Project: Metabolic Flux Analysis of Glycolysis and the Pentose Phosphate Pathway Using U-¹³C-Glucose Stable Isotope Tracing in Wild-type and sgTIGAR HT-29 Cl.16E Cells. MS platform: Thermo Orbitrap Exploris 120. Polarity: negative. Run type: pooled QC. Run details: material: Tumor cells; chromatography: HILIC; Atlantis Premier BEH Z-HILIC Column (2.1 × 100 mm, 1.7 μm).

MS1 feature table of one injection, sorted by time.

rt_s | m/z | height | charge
100 | 143.991 | 3.3e5 | -
101 | 153.067 | 1.0e6 | -
101 | 400.035 | 4.4e5 | -
101 | 238.045 | 1.1e6 | -
101 | 85.029 | 2.6e5 | -
101 | 158.082 | 3.2e5 | -
102 | 235.070 | 9.0e5 | 1
102 | 129.019 | 2.4e5 | -
102 | 329.123 | 3.0e5 | 1
102 | 119.947 | 1.9e5 | -
102 | 85.029 | 3.3e5 | 1
102 | 73.030 | 2.2e5 | -
105 | 143.991 | 4.7e5 | -
106 | 235.974 | 6.9e5 | -
107 | 119.947 | 2.3e5 | -
108 | 85.004 | 3.4e5 | -
109 | 143.991 | 5.2e5 | -
110 | 143.991 | 5.0e5 | -
112 | 247.996 | 1.9e5 | -
112 | 136.007 | 4.2e5 | 1
112 | 236.004 | 2.0e5 | -
112 | 168.989 | 6.8e5 | -
112 | 163.018 | 5.2e5 | -
114 | 235.974 | 9.8e5 | -
114 | 186.114 | 7.5e5 | -
115 | 85.004 | 3.7e5 | -
115 | 87.045 | 2.0e5 | -
116 | 186.114 | 1.1e6 | 1
116 | 234.976 | 6.9e5 | -
117 | 117.056 | 2.0e5 | -
117 | 89.024 | 2.5e5 | -
118 | 236.971 | 2.8e5 | -
121 | 349.077 | 3.4e5 | 1
121 | 352.051 | 3.0e5 | 1
121 | 85.004 | 3.0e5 | -
121 | 267.074 | 1.8e6 | 1
121 | 272.090 | 4.6e5 | 1
122 | 243.899 | 2.5e5 | -
124 | 143.991 | 5.9e5 | -
124 | 235.974 | 1.1e6 | -
125 | 143.991 | 5.7e5 | -
126 | 112.052 | 2.6e5 | -
126 | 182.013 | 1.9e5 | -
126 | 217.003 | 1.4e6 | 1
127 | 201.026 | 6.4e5 | -
127 | 223.020 | 2.9e5 | 1
127 | 119.947 | 1.9e5 | -
127 | 387.026 | 2.9e5 | -
127 | 143.991 | 6.0e5 | 1
127 | 305.023 | 4.0e5 | 1
128 | 299.006 | 1.9e5 | -
128 | 164.072 | 7.1e5 | -
128 | 85.004 | 3.8e5 | -
129 | 130.051 | 2.1e5 | -
129 | 158.046 | 2.0e5 | -
130 | 72.009 | 3.2e5 | -
130 | 492.084 | 2.4e5 | 1
130 | 148.049 | 5.0e5 | -
130 | 328.078 | 2.8e5 | -
130 | 242.039 | 1.9e5 | -
131 | 158.939 | 3.3e5 | -
131 | 164.066 | 3.4e5 | -
131 | 130.051 | 9.5e5 | 1
131 | 157.062 | 4.2e5 | -
131 | 158.046 | 3.5e5 | -
131 | 144.067 | 3.1e5 | -
131 | 165.069 | 2.3e5 | -
131 | 702.200 | 3.9e5 | -
131 | 250.053 | 3.8e5 | -
131 | 86.025 | 2.2e5 | -
131 | 509.122 | 2.1e5 | 1
132 | 168.989 | 6.8e5 | -
132 | 391.125 | 1.9e5 | -
132 | 209.155 | 4.6e5 | -
132 | 280.013 | 3.4e5 | -
132 | 807.258 | 2.7e5 | 1
132 | 204.064 | 2.1e5 | -
132 | 115.921 | 2.0e5 | -
132 | 72.009 | 1.4e6 | 1
132 | 538.194 | 1.1e6 | 1
132 | 116.929 | 8.3e5 | -
132 | 218.103 | 4.6e5 | -
132 | 550.149 | 3.4e5 | -
132 | 445.092 | 3.1e5 | -
132 | 725.255 | 2.9e5 | 1
132 | 84.045 | 2.8e5 | -
132 | 340.034 | 2.8e5 | -
132 | 427.119 | 2.4e5 | 1
132 | 436.110 | 2.2e5 | -
132 | 329.093 | 2.1e5 | -
133 | 233.078 | 1.3e6 | 1
133 | 269.055 | 1.0e6 | 1
133 | 143.046 | 9.2e5 | -
133 | 202.079 | 8.0e5 | 1
133 | 620.197 | 7.7e5 | 1
133 | 551.147 | 4.6e5 | 1
133 | 85.004 | 4.4e5 | -
133 | 554.168 | 2.5e5 | 1
133 | 286.141 | 1.9e5 | -
133 | 298.130 | 1.9e5 | -
133 | 433.136 | 1.4e6 | 1
133 | 367.106 | 6.9e5 | 1
133 | 341.031 | 4.9e5 | -
133 | 322.061 | 4.1e5 | -
133 | 165.069 | 3.1e5 | 1
133 | 100.934 | 2.7e5 | -
133 | 518.113 | 1.9e5 | -
133 | 422.045 | 1.9e5 | -
133 | 222.030 | 6.4e5 | 1
133 | 446.089 | 6.0e5 | 1
133 | 203.087 | 3.2e5 | -
133 | 633.150 | 2.5e5 | 1
133 | 103.040 | 2.3e5 | -
133 | 160.936 | 5.0e5 | -
133 | 112.986 | 4.0e5 | -
133 | 636.170 | 2.5e5 | 1
134 | 148.049 | 1.1e6 | 1
134 | 515.139 | 7.6e5 | 1
134 | 115.040 | 5.8e5 | -
134 | 531.113 | 1.9e5 | -
134 | 247.078 | 5.3e5 | 1
134 | 306.083 | 1.8e5 | -
134 | 597.142 | 3.5e5 | 1
134 | 227.104 | 1.9e5 | -
134 | 134.895 | 4.7e5 | -
135 | 73.030 | 2.0e5 | -
135 | 88.040 | 2.0e5 | -
135 | 410.081 | 3.9e5 | 1
136 | 492.084 | 2.4e5 | -
136 | 168.989 | 5.8e5 | -
136 | 305.023 | 2.0e5 | -
137 | 208.065 | 5.8e5 | -
138 | 399.151 | 2.1e5 | 1
138 | 317.148 | 1.1e6 | 1
138 | 481.154 | 2.1e5 | 1
138 | 208.065 | 1.1e6 | -
138 | 244.985 | 2.7e5 | -
138 | 243.062 | 6.2e5 | 1
139 | 209.155 | 5.9e5 | 1
139 | 85.004 | 4.2e5 | -
139 | 441.153 | 2.4e5 | -
139 | 160.007 | 4.4e5 | -
139 | 364.282 | 4.1e5 | 1
139 | 89.024 | 3.8e5 | -
139 | 116.018 | 2.3e5 | -
139 | 288.077 | 5.3e5 | -
139 | 299.138 | 4.8e5 | -
139 | 531.197 | 2.1e5 | -
140 | 449.194 | 4.8e5 | 1
140 | 529.173 | 3.8e5 | -
140 | 512.226 | 1.9e5 | -
140 | 378.121 | 1.0e6 | -
140 | 116.929 | 8.4e5 | -
140 | 447.170 | 7.7e5 | 1
140 | 307.047 | 4.9e5 | 1
140 | 436.240 | 4.4e5 | 1
140 | 600.247 | 4.0e5 | 1
140 | 359.150 | 3.6e5 | -
140 | 272.099 | 3.4e5 | -
140 | 249.136 | 2.4e5 | -
140 | 518.244 | 5.3e5 | 1
140 | 313.098 | 5.0e5 | 1
140 | 293.176 | 2.6e5 | 1
140 | 343.172 | 2.3e5 | -
140 | 112.052 | 3.5e5 | -
140 | 377.123 | 2.9e5 | -
140 | 246.028 | 2.5e5 | -
140 | 306.049 | 2.1e5 | -
141 | 365.167 | 9.6e5 | 1
141 | 201.025 | 5.1e5 | -
141 | 188.046 | 5.0e5 | 1
141 | 253.145 | 3.3e5 | -
141 | 354.076 | 2.8e5 | -
141 | 120.032 | 2.1e5 | -
141 | 213.094 | 4.3e5 | -
141 | 203.087 | 3.3e5 | -
141 | 463.144 | 1.9e5 | -
142 | 294.094 | 2.9e5 | -
142 | 376.097 | 3.8e5 | -
142 | 458.100 | 2.7e5 | -
143 | 116.929 | 5.6e5 | -
144 | 201.025 | 6.1e5 | -
145 | 143.991 | 4.2e5 | -
145 | 305.023 | 2.9e5 | 1
145 | 223.020 | 2.0e5 | -
145 | 181.051 | 3.1e5 | -
146 | 214.016 | 4.1e5 | -
146 | 132.012 | 1.1e6 | 1
146 | 168.989 | 4.7e5 | -
146 | 181.051 | 3.7e5 | 1
146 | 85.004 | 3.2e5 | -
147 | 166.018 | 8.9e5 | -
147 | 134.895 | 3.6e5 | -
148 | 214.016 | 7.9e5 | 1
148 | 216.990 | 1.5e6 | 1
148 | 189.971 | 3.2e5 | -
149 | 287.014 | 7.4e5 | 1
150 | 294.094 | 1.9e5 | -
150 | 285.089 | 1.6e6 | 1
150 | 166.018 | 1.5e6 | 1
150 | 188.046 | 4.2e5 | -
150 | 120.032 | 2.2e5 | -
150 | 380.046 | 3.3e5 | -
150 | 529.173 | 1.9e5 | -
150 | 436.240 | 1.9e5 | -
151 | 365.167 | 5.9e5 | -
151 | 367.092 | 2.0e5 | -
151 | 100.934 | 2.0e5 | -
151 | 215.065 | 1.1e6 | -
151 | 164.072 | 9.1e5 | -
151 | 188.046 | 4.1e5 | -
151 | 288.077 | 4.0e5 | 1
151 | 119.947 | 3.5e5 | -
151 | 131.084 | 3.5e5 | -
151 | 253.145 | 3.0e5 | -
151 | 451.119 | 2.4e5 | -
151 | 359.150 | 2.3e5 | 1
151 | 377.123 | 1.9e5 | -
151 | 112.052 | 3.4e5 | -
151 | 449.194 | 2.5e5 | 1
151 | 157.037 | 2.5e5 | -
151 | 168.989 | 5.3e5 | -
151 | 307.047 | 3.2e5 | -
151 | 518.244 | 2.4e5 | 1
151 | 236.060 | 1.9e5 | -
152 | 116.929 | 8.2e5 | -
152 | 202.079 | 7.7e5 | -
152 | 447.170 | 3.7e5 | -
152 | 194.906 | 3.3e5 | -
152 | 246.028 | 1.8e5 | -
152 | 378.121 | 6.4e5 | 1
152 | 111.020 | 3.0e5 | -
152 | 299.138 | 2.8e5 | -
152 | 356.159 | 1.3e6 | 1
152 | 116.929 | 9.8e5 | -
152 | 209.155 | 5.2e5 | 1
152 | 438.162 | 3.9e5 | 1
152 | 520.166 | 2.7e5 | -
152 | 272.099 | 2.5e5 | -
152 | 293.176 | 2.0e5 | -
153 | 358.084 | 4.0e5 | 1
153 | 142.066 | 2.0e5 | -
153 | 378.141 | 1.9e5 | 1
153 | 429.154 | 7.7e5 | 1
153 | 511.158 | 2.0e5 | 1
153 | 159.093 | 5.4e5 | -
153 | 116.051 | 5.4e5 | -
153 | 261.041 | 5.0e5 | 1
153 | 134.895 | 4.7e5 | -
153 | 160.061 | 4.2e5 | -
153 | 451.136 | 2.3e5 | -
153 | 241.038 | 1.9e5 | -
154 | 288.060 | 9.4e5 | -
154 | 225.064 | 7.4e5 | 1
154 | 119.947 | 2.7e5 | -
154 | 285.085 | 1.1e6 | 1
154 | 85.004 | 4.3e5 | -
154 | 307.068 | 4.5e5 | -
154 | 256.059 | 3.9e5 | -
154 | 283.078 | 2.4e5 | -
155 | 131.091 | 1.1e6 | -
155 | 389.071 | 1.8e5 | -
157 | 116.929 | 7.8e5 | -
157 | 125.036 | 4.1e5 | -
157 | 85.004 | 5.1e5 | -
158 | 115.051 | 1.1e6 | -
158 | 272.055 | 2.0e5 | 1
158 | 125.036 | 8.0e5 | -
158 | 315.081 | 4.6e5 | -
158 | 84.009 | 2.6e5 | -
159 | 115.051 | 1.2e6 | 1
159 | 366.098 | 7.0e5 | 1
159 | 87.056 | 5.0e5 | -
159 | 387.026 | 2.9e5 | -
159 | 119.947 | 2.7e5 | -
159 | 318.056 | 2.2e5 | -
159 | 347.071 | 2.2e5 | 1
159 | 125.036 | 7.4e5 | 1
159 | 112.986 | 7.2e5 | -
159 | 146.046 | 3.4e5 | -
159 | 101.036 | 3.0e5 | -
159 | 380.131 | 2.3e5 | 1
159 | 201.026 | 8.1e5 | -
159 | 153.998 | 1.9e5 | -
159 | 153.067 | 1.8e5 | -
160 | 281.108 | 1.5e6 | 1
160 | 251.097 | 1.4e6 | 1
160 | 217.109 | 3.9e5 | 1
160 | 222.098 | 1.1e6 | 1
160 | 305.023 | 4.3e5 | 1
160 | 143.991 | 3.6e5 | -
160 | 263.097 | 2.9e5 | -
160 | 223.020 | 2.8e5 | -
160 | 116.035 | 5.2e5 | -
160 | 106.981 | 2.2e5 | -
160 | 208.062 | 2.0e5 | -
161 | 258.075 | 6.0e5 | 1
161 | 201.088 | 2.0e5 | 1
161 | 88.040 | 2.5e5 | -
161 | 285.094 | 4.1e5 | 1
161 | 134.895 | 2.6e5 | -
161 | 116.972 | 2.1e5 | -
163 | 236.980 | 3.3e5 | -
163 | 230.047 | 4.5e5 | -
163 | 116.972 | 1.9e5 | -
163 | 282.084 | 2.8e5 | 1
163 | 134.895 | 3.4e5 | -
164 | 119.947 | 2.6e5 | -
164 | 230.047 | 9.9e5 | -
165 | 357.062 | 2.3e5 | -
165 | 128.035 | 4.2e5 | 1
166 | 230.047 | 1.4e6 | 1
166 | 233.021 | 1.3e6 | 1
166 | 319.077 | 6.1e5 | 1
166 | 206.002 | 3.7e5 | -
166 | 272.125 | 2.6e5 | 1
166 | 394.053 | 2.1e5 | -
166 | 116.929 | 6.6e5 | -
166 | 130.051 | 1.9e5 | -
167 | 151.061 | 2.1e5 | -
167 | 86.025 | 3.8e5 | -
168 | 182.013 | 4.6e5 | -
168 | 260.057 | 3.7e5 | -
168 | 119.947 | 3.0e5 | -
169 | 80.917 | 6.2e5 | -
169 | 86.025 | 5.1e5 | -
169 | 205.963 | 1.8e5 | -
169 | 190.052 | 2.7e5 | -
170 | 187.046 | 4.6e5 | -
170 | 187.036 | 3.2e5 | -
170 | 78.919 | 1.6e6 | -
170 | 165.894 | 2.1e5 | -
170 | 115.021 | 1.3e6 | -
170 | 412.120 | 3.5e5 | -
170 | 240.085 | 2.1e5 | -
170 | 315.125 | 1.2e6 | -
170 | 221.012 | 1.0e6 | -
170 | 71.014 | 1.0e6 | -
170 | 300.106 | 8.6e5 | -
170 | 226.089 | 7.9e5 | -
170 | 300.028 | 7.2e5 | 1
170 | 225.093 | 3.6e5 | -
170 | 114.024 | 3.2e5 | -
170 | 445.200 | 3.1e5 | -
170 | 322.010 | 2.6e5 | -
170 | 275.021 | 2.5e5 | -
170 | 320.012 | 2.5e5 | -
170 | 322.077 | 2.3e5 | -
170 | 319.055 | 2.0e5 | -
171 | 243.968 | 1.3e6 | 1
171 | 130.051 | 1.2e6 | -
171 | 276.062 | 7.7e5 | 1
171 | 298.030 | 6.0e5 | 1
171 | 244.100 | 4.7e5 | -
171 | 219.101 | 4.1e5 | -
171 | 544.174 | 3.5e5 | -
171 | 700.289 | 2.9e5 | -
171 | 475.170 | 1.8e5 | -
171 | 281.099 | 5.9e5 | -
171 | 112.052 | 3.6e5 | -
171 | 481.178 | 2.8e5 | -
171 | 346.091 | 2.6e5 | -
171 | 352.099 | 2.4e5 | -
171 | 371.144 | 2.2e5 | -
171 | 155.952 | 2.1e5 | -
171 | 442.131 | 4.7e5 | 1
171 | 92.034 | 4.4e5 | -
171 | 146.046 | 3.8e5 | -
171 | 517.155 | 2.8e5 | -
171 | 322.088 | 2.5e5 | -
171 | 301.110 | 1.9e5 | -
171 | 90.029 | 1.9e5 | -
171 | 203.087 | 8.7e5 | -
171 | 87.009 | 7.7e5 | -
171 | 120.032 | 2.7e5 | -
171 | 524.134 | 2.5e5 | -
171 | 275.050 | 2.4e5 | -
171 | 277.024 | 2.2e5 | -
171 | 571.210 | 2.0e5 | -
171 | 217.012 | 1.8e5 | -
172 | 190.072 | 7.1e5 | -
172 | 168.989 | 5.9e5 | -
172 | 288.090 | 2.8e5 | -
172 | 171.015 | 2.0e5 | -
172 | 173.963 | 6.4e5 | -
172 | 313.052 | 3.0e5 | -
172 | 99.926 | 2.6e5 | -
172 | 395.055 | 2.6e5 | -
173 | 242.065 | 4.7e5 | -
173 | 425.065 | 1.9e5 | -
173 | 174.002 | 9.9e5 | -
173 | 215.029 | 3.8e5 | -
173 | 247.014 | 2.6e5 | -
173 | 254.039 | 2.0e5 | -
173 | 171.027 | 1.1e6 | -
173 | 277.074 | 7.2e5 | -
173 | 276.077 | 1.9e5 | -
174 | 171.947 | 1.3e6 | 1
174 | 119.947 | 3.1e5 | -
174 | 201.026 | 5.7e5 | -
